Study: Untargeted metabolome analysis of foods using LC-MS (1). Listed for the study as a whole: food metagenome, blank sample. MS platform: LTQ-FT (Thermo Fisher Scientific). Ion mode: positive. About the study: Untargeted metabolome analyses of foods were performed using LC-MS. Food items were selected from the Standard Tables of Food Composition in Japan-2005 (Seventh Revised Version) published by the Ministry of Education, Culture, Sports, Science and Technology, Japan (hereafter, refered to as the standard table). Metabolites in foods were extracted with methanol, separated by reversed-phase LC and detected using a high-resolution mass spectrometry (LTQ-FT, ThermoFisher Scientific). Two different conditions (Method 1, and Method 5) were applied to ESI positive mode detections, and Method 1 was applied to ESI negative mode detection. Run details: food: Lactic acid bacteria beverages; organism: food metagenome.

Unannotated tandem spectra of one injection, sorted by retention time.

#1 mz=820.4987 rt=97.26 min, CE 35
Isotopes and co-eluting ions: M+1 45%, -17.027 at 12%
++++ (50-100%)	803.2816
+++ (15-50%)	699.3035, 700.3215, 804.4141
++ (4-15%)	329.2778, 477.0535, 521.1351, 595.0723, 759.5279
+ (0-4%)	265.0360, 373.3492, 374.3974, 478.0894, 568.2104, 596.2673, 696.9782, 698.2633, 716.3978

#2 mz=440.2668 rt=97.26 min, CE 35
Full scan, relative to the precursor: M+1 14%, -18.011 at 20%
++++ (50-100%)	422.2227
+++ (15-50%)	393.7758, 405.2374, 425.4216
++ (4-15%)	142.9996, 192.9300, 225.1776, 235.1548, 339.4025, 353.0542, 353.6711, 357.4026, 366.1295, 370.2249, 371.0802, 387.1461, 391.4748, 397.9455, 407.3323, 423.0758
+ (0-4%)	188.1716, 245.1467, 257.1802, 274.2194, 304.0182, 351.2424, 369.1344, 404.1560

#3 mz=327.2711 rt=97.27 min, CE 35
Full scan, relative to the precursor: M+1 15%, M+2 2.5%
++++ (50-100%)	310.2535
++ (4-15%)	214.0058, 228.1905, 250.2406, 311.1206
+ (0-4%)	130.0555, 169.8940, 240.0335, 249.2708, 282.0145, 292.1899, 297.3215

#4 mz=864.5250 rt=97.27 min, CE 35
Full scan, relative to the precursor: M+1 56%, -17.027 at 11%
++++ (50-100%)	848.4202
+++ (15-50%)	744.2012, 745.2553, 849.4360
++ (4-15%)	329.1391, 330.2589, 477.7249, 638.9320, 654.0281
+ (0-4%)	251.2564, 358.8800, 373.1799, 374.1189, 506.9076, 611.2849, 640.2919, 655.2895, 681.6759, 697.7492

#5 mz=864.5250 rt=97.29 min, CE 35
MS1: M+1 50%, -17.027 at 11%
++++ (50-100%)	743.4821, 847.3669
++ (4-15%)	329.3073, 477.2205, 639.2034, 742.8150, 759.2983
+ (0-4%)	251.1480, 295.1852, 373.2219, 397.0338, 521.0730, 567.2311, 610.9761, 653.3347, 655.3506, 699.3155, 803.3966

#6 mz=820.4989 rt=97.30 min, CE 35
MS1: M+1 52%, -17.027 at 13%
++++ (50-100%)	699.2354, 803.3422, 804.3810
+++ (15-50%)	700.3100
++ (4-15%)	477.3801, 595.4455
+ (0-4%)	313.0878, 329.2687, 373.3829, 415.2899, 521.0898, 596.4462, 656.2853

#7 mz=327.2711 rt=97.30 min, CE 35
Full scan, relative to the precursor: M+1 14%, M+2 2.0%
++++ (50-100%)	310.1764
++ (4-15%)	214.0619, 228.1115
+ (0-4%)	128.9818, 130.9776, 143.9708, 155.8771, 213.1930, 254.2970, 282.1812, 296.9616

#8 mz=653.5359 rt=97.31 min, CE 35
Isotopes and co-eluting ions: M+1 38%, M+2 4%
++++ (50-100%)	635.6406
++ (4-15%)	383.2968, 425.3682
+ (0-4%)	323.2319, 387.2920, 403.3668, 443.3362, 597.3058, 599.6735, 625.5892

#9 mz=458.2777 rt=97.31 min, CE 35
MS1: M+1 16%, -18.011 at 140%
++++ (50-100%)	440.1420, 441.1315
+++ (15-50%)	207.1988, 275.3366, 307.9901, 427.3199, 430.3831, 439.4230
++ (4-15%)	193.2265, 279.0216, 329.1035, 336.6650, 369.2751, 391.3506, 398.4915, 409.3559, 412.1666, 416.6914, 422.4569, 423.2195, 425.3623
+ (0-4%)	178.9930, 186.0642, 249.3116, 255.1971, 335.7828, 356.3214, 397.1920

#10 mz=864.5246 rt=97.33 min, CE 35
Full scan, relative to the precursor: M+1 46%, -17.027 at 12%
++++ (50-100%)	743.4129, 847.3578
++ (4-15%)	329.2127, 477.2388, 639.1866, 697.3912, 759.1688, 803.2833
+ (0-4%)	397.0563, 521.2618, 699.4461, 829.2676

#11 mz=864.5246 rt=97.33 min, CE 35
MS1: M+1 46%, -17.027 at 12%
++++ (50-100%)	743.2615, 744.4163, 847.3275, 848.2802
+++ (15-50%)	329.2921, 477.3311
++ (4-15%)	330.3087, 353.2565, 373.1650, 478.4909, 521.9666, 639.1921, 655.2509, 803.5041, 804.5352
+ (0-4%)	251.2169, 308.8114, 313.0218, 357.3219, 442.5034, 505.1699, 521.1561, 593.0746, 595.4220, 640.3092, 656.3049, 698.9715, 819.1511

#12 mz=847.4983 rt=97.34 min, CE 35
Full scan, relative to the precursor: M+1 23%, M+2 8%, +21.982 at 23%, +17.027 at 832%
++++ (50-100%)	743.3931
+++ (15-50%)	255.1897, 353.2391, 410.9420, 433.0833, 477.2731, 551.1976, 593.0906, 597.3680, 611.3334, 699.5443, 759.3587, 803.7715, 829.3113, 830.4235
++ (4-15%)	329.1117, 400.9605, 403.2552, 443.4160, 445.3900, 647.3126, 715.4290, 728.8356, 758.2175, 762.0288, 776.3314, 797.7560, 803.1169

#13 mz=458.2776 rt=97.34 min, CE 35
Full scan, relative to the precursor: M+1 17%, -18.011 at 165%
++++ (50-100%)	440.2726, 441.3396
+++ (15-50%)	276.1571, 409.0984, 439.4917
++ (4-15%)	130.9578, 168.8805, 187.0049, 203.8671, 206.9760, 223.2173, 238.0146, 283.3260, 299.3057, 314.0508, 320.8732, 325.3304, 329.3517, 344.6908, 345.3831, 366.9886, 388.8418, 402.2689, 409.8536, 412.1112, 417.0816, 422.2037, 427.2393

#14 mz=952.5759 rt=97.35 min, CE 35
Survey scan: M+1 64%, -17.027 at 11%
++++ (50-100%)	831.1519, 935.2061, 936.4258
+++ (15-50%)	492.4655, 507.3702, 610.1858, 680.3054, 832.2048, 937.0586
++ (4-15%)	313.0950, 327.3626, 370.1411, 441.9970, 477.3245, 489.4709, 499.8542, 567.3081, 589.7123, 633.3417, 699.3309, 742.1530, 803.5151, 842.8058
+ (0-4%)	399.3836

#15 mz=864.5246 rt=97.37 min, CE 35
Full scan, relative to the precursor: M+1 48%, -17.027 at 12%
++++ (50-100%)	743.2642, 847.3786
++ (4-15%)	329.1688, 477.2745, 639.2408
+ (0-4%)	327.3422, 373.2433, 653.1147, 655.2797, 699.3804, 759.2733, 803.1894

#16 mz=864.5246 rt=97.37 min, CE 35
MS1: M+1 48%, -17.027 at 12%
++++ (50-100%)	847.3112, 848.3834
+++ (15-50%)	743.3515, 744.3021
++ (4-15%)	329.3066, 477.2624, 742.0423, 804.1700
+ (0-4%)	309.0144, 353.1627, 478.2920, 520.9624, 522.0772, 548.8791, 611.1904, 637.3342, 639.2811, 640.1174, 700.2561, 803.4363

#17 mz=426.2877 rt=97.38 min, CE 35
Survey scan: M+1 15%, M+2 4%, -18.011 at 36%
++++ (50-100%)	408.0053
+++ (15-50%)	281.1975, 409.4077
++ (4-15%)	147.1361, 179.1873, 187.8840, 194.8724, 205.2578, 223.2242, 234.1876, 314.0560, 317.6673, 339.3896, 357.2798, 377.8934, 382.0536, 389.2681, 395.2228, 411.4323
+ (0-4%)	162.8135, 190.1790, 265.2960, 267.1423, 285.7589, 298.2578, 338.3264, 355.3206, 372.9778

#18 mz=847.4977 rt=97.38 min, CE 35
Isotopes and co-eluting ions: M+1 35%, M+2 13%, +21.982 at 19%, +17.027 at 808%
++++ (50-100%)	743.3791
+++ (15-50%)	477.3441, 567.2795, 829.2010, 830.4820
++ (4-15%)	327.0368, 328.7914, 401.2427, 415.2067, 431.2451, 479.4183, 489.2169, 507.2573, 521.0380, 592.1132, 596.8958, 618.3428, 637.5451, 639.2349, 655.3825, 699.3798, 725.2192, 727.5866, 756.0775, 761.1869, 801.7604, 803.8644, 811.5595

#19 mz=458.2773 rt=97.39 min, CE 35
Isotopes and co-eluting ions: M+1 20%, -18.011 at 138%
++++ (50-100%)	439.5045, 440.3589, 441.2256
+++ (15-50%)	315.3090, 351.0413, 409.2598, 426.2276
++ (4-15%)	137.0386, 156.8583, 285.0028, 290.2021, 312.3104, 325.0883, 333.0486, 337.3967, 384.3517, 385.3143, 389.2715, 390.7629, 402.2615, 412.2266, 423.0811, 427.3642
+ (0-4%)	188.2201, 205.0398, 259.7819, 294.8950, 343.2787

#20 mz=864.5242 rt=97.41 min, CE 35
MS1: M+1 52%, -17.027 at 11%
++++ (50-100%)	743.4456, 847.3420, 848.3478
+++ (15-50%)	744.3901
++ (4-15%)	264.9209, 329.1018, 419.2442, 477.1973, 552.1715, 640.2891, 699.9315, 742.6859, 759.6468
+ (0-4%)	353.2023, 374.0696, 490.1362, 507.4976, 523.0817, 566.1263, 567.1678, 627.1999, 638.5585, 656.1711, 671.4771, 726.2239, 731.8097, 804.4576, 829.4407

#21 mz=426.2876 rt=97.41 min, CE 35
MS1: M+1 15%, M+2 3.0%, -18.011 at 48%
++++ (50-100%)	155.0955, 408.2358
+++ (15-50%)	245.2642, 281.2532, 328.3206, 354.2456, 380.2334, 395.3593, 409.5003
++ (4-15%)	141.0775, 166.8092, 280.2419, 310.3046, 329.1017, 338.3113, 339.3187, 367.3000, 373.0368, 381.8881, 390.0740

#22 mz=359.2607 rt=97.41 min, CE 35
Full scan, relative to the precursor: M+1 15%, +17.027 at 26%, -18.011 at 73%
++++ (50-100%)	341.3892
+++ (15-50%)	251.2525
++ (4-15%)	247.2733, 265.3270, 340.6909
+ (0-4%)	150.9552, 161.2085, 233.1859, 315.2176, 323.3650

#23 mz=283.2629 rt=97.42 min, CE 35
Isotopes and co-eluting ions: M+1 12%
++++ (50-100%)	265.2362
+++ (15-50%)	224.9035
++ (4-15%)	95.0130, 101.0277, 115.0237, 121.1545, 135.1135, 151.0383, 165.0109, 167.0018, 169.0044, 197.0343, 204.9679, 207.2067, 266.2865
+ (0-4%)	123.0354, 136.9474, 163.0367, 227.2304

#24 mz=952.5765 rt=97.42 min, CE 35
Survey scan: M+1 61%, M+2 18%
++++ (50-100%)	936.3950
+++ (15-50%)	477.2756, 832.4190, 935.2964
++ (4-15%)	309.3161, 329.2745, 330.3837, 480.2659, 522.0131, 612.1826, 637.2282, 640.1772, 683.2466, 697.6601, 698.5659, 699.2360, 728.3528, 812.8825, 831.5453, 907.1448, 937.1694, 937.9133
+ (0-4%)	398.4485, 401.3786, 415.4476, 431.4393, 626.5878, 634.5707

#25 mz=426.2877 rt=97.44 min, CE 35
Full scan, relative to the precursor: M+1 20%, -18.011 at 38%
++++ (50-100%)	407.8408
+++ (15-50%)	130.9373, 380.2748, 408.8773
++ (4-15%)	138.8642, 153.0329, 155.0714, 178.1498, 223.0520, 239.3011, 251.2780, 252.1151, 265.3047, 284.9964, 291.3046, 328.0602, 339.2719, 341.1441, 356.2578, 373.0950, 378.3105, 390.4579, 391.0936, 409.4966
+ (0-4%)	277.2186, 297.8952, 366.3058, 395.2821

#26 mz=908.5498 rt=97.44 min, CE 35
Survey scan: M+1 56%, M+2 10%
++++ (50-100%)	787.3477, 891.4694
+++ (15-50%)	890.8241
++ (4-15%)	265.2175, 329.2922, 355.3942, 357.2603, 477.2440, 521.2141, 611.4346, 683.3038, 699.3411, 847.1428
+ (0-4%)	504.6786, 507.0826, 543.5866, 549.5197, 551.3508, 592.9915, 670.7209, 681.0676, 742.9833, 758.5933, 802.9534, 873.1122

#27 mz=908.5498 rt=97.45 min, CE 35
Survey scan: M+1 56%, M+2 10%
++++ (50-100%)	892.3535
+++ (15-50%)	787.4432, 788.3605
++ (4-15%)	420.4832, 477.4329, 524.2624, 698.2972, 734.4808, 770.4658, 804.2398, 848.1689, 891.2839
+ (0-4%)	328.2817, 329.0760, 353.3611, 416.9287, 445.3149, 520.6835, 551.5831, 638.4196, 744.4747

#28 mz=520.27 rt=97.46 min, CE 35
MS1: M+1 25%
++++ (50-100%)	489.1296
++ (4-15%)	368.9799
+ (0-4%)	502.6808

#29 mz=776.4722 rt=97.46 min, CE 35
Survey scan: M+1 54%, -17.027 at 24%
++++ (50-100%)	655.2579, 759.2059
++ (4-15%)	329.2155, 551.3668, 603.5463
+ (0-4%)	575.4227, 715.1262, 719.4807, 741.5021

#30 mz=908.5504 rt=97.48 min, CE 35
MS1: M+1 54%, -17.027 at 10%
++++ (50-100%)	787.2345, 891.3459
++ (4-15%)	329.2878, 373.1906, 477.3292, 521.1462, 595.2175, 683.1229, 743.4234
+ (0-4%)	267.3183, 353.0307, 357.2610, 417.2250, 419.3560, 431.6594, 487.4269, 504.8715, 520.4794, 653.1705, 697.4938, 721.6821, 734.4297, 741.1424, 838.6808, 850.0314, 872.3068, 873.2558

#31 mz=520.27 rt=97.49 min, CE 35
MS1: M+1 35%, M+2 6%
++++ (50-100%)	489.2519
++ (4-15%)	293.1741, 369.1638, 383.1503

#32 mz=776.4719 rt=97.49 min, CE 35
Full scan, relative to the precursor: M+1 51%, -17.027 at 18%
++++ (50-100%)	655.3061, 759.2659
++ (4-15%)	329.3372, 477.3130, 551.3373
+ (0-4%)	311.1283, 327.0042, 451.5349, 567.2536, 611.1285, 715.2829

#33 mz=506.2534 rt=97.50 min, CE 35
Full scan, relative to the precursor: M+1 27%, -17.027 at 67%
++++ (50-100%)	488.4573, 489.1642
++ (4-15%)	307.8646, 439.3324, 471.2236, 487.2322
+ (0-4%)	275.0284, 283.1980, 297.2283, 304.9974, 315.2364, 369.2450, 422.1397, 444.5410, 448.3848, 457.0678, 460.3915, 497.4809

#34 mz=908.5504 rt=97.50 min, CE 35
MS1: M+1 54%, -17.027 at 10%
++++ (50-100%)	788.3404, 892.2816
+++ (15-50%)	787.2745, 891.2573
++ (4-15%)	296.6843, 329.4051, 434.9126, 490.4946, 504.1808, 612.4236, 653.3109, 684.5529, 697.8895, 861.2415, 892.9294
+ (0-4%)	478.5006, 495.5469, 535.3740, 625.5928, 785.1271, 863.6061

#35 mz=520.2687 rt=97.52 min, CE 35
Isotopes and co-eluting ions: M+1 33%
++++ (50-100%)	489.1576
++ (4-15%)	369.1252
+ (0-4%)	293.1233, 383.1778, 503.2252

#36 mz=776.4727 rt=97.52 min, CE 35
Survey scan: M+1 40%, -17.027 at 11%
++++ (50-100%)	655.2979, 759.2382
++ (4-15%)	551.3472
+ (0-4%)	329.1161, 477.5682, 575.4565, 611.2404, 757.7874

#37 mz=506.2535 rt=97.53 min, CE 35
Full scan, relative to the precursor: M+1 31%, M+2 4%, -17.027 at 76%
++++ (50-100%)	489.1540
++ (4-15%)	414.8707, 487.7480
+ (0-4%)	168.8018, 343.1928, 363.4060, 369.1606, 474.2742

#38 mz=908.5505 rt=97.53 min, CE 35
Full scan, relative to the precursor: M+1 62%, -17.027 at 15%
++++ (50-100%)	891.3091
+++ (15-50%)	787.2332
++ (4-15%)	329.1671, 477.2935, 683.3451
+ (0-4%)	371.1437, 373.1325, 375.0220, 397.1710, 431.3519, 478.3027, 580.6936, 609.0059, 655.3882, 743.6138, 785.3116, 874.3591, 889.9070

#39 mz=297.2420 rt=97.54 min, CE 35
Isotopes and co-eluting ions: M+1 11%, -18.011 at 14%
++++ (50-100%)	279.2659
+++ (15-50%)	239.1051
++ (4-15%)	139.0540, 197.1605, 261.1133
+ (0-4%)	225.0929, 237.2740, 243.1157, 253.2438, 255.1960

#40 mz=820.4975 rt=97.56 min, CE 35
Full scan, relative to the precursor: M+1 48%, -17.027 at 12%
++++ (50-100%)	699.2599, 803.2769
++ (4-15%)	329.2150, 477.2718, 520.9758, 595.2775, 715.3055
+ (0-4%)	479.1457, 507.4879, 523.1628, 611.3257

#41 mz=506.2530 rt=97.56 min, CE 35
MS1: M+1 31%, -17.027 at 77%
++++ (50-100%)	489.0258
+ (0-4%)	369.1282, 391.7379, 487.8192

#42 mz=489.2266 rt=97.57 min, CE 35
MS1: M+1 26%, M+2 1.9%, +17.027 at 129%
++++ (50-100%)	293.1162, 369.1441, 383.2007
+++ (15-50%)	185.1680, 229.1107, 247.0372, 471.4056
++ (4-15%)	191.0474, 207.1424, 208.9283, 215.1337, 225.0197, 233.0813, 263.0776, 265.0732, 333.2147, 387.3789, 425.3314, 429.1743, 439.9258, 447.8969, 453.3607, 461.3344, 472.2564
+ (0-4%)	203.1248, 238.2470, 295.3580, 349.2462

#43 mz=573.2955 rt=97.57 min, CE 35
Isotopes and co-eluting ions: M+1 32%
++++ (50-100%)	489.1716
++ (4-15%)	369.1425, 383.2520, 487.9748, 554.7159, 555.6932
+ (0-4%)	327.3136, 532.3511, 537.0931

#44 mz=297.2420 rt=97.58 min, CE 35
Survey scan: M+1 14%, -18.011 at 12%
++++ (50-100%)	279.2139
+++ (15-50%)	239.1265
++ (4-15%)	139.0044, 197.0006, 221.1911, 261.0926
+ (0-4%)	203.1261, 210.9500, 225.0416, 227.1562, 237.2910, 251.1301, 253.0784

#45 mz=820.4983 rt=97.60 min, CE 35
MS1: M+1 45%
++++ (50-100%)	699.3425, 803.2637
++ (4-15%)	329.3188, 595.2704
+ (0-4%)	373.3501, 417.0844, 477.2771, 523.1272, 567.0401, 611.3594, 655.2365, 715.3282, 759.1608

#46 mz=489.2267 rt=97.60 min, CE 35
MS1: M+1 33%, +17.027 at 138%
++++ (50-100%)	293.2230, 383.1908
+++ (15-50%)	207.0598, 263.0067, 265.2725, 369.1803
++ (4-15%)	156.8434, 185.0324, 203.2462, 229.2399, 233.0733, 353.1619, 380.2241, 435.5197, 470.8167, 471.6774
+ (0-4%)	260.9834, 281.1915, 331.1356, 367.3172, 431.7075

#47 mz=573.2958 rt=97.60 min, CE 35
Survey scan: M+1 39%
++++ (50-100%)	489.1259
++ (4-15%)	536.7881, 541.7180, 555.2435
+ (0-4%)	209.1488, 369.0031, 491.3781

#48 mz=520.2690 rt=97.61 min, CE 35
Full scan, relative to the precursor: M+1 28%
++++ (50-100%)	490.1345
+++ (15-50%)	489.1054
++ (4-15%)	370.1526
+ (0-4%)	263.2671, 293.0114, 369.0367, 384.2950, 503.2446

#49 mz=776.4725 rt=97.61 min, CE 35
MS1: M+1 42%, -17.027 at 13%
++++ (50-100%)	656.3462, 759.2639, 760.2746
+++ (15-50%)	655.2963
++ (4-15%)	477.2744, 551.2889, 552.4546
+ (0-4%)	329.2797, 444.9742, 521.9583, 612.3762, 715.2282, 740.9525

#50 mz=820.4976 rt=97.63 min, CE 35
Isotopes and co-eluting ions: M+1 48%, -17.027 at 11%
++++ (50-100%)	699.3516, 803.3110
++ (4-15%)	329.2825, 477.1718, 595.3082, 655.3246
+ (0-4%)	313.2014, 373.1656, 375.0569, 551.3201, 611.2349, 759.3301

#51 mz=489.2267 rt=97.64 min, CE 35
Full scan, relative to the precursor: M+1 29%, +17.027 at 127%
++++ (50-100%)	383.1290
+++ (15-50%)	228.9917, 293.1110, 369.1779
++ (4-15%)	185.1582, 202.8834, 207.0097, 209.1512, 233.0781, 247.0510, 251.3023, 263.0032, 265.3043, 305.0796, 367.4235, 453.3041, 454.1145, 457.2629, 471.3110, 472.2222
+ (0-4%)	197.1563, 206.1453, 215.0231, 224.9881, 355.1480, 397.1139
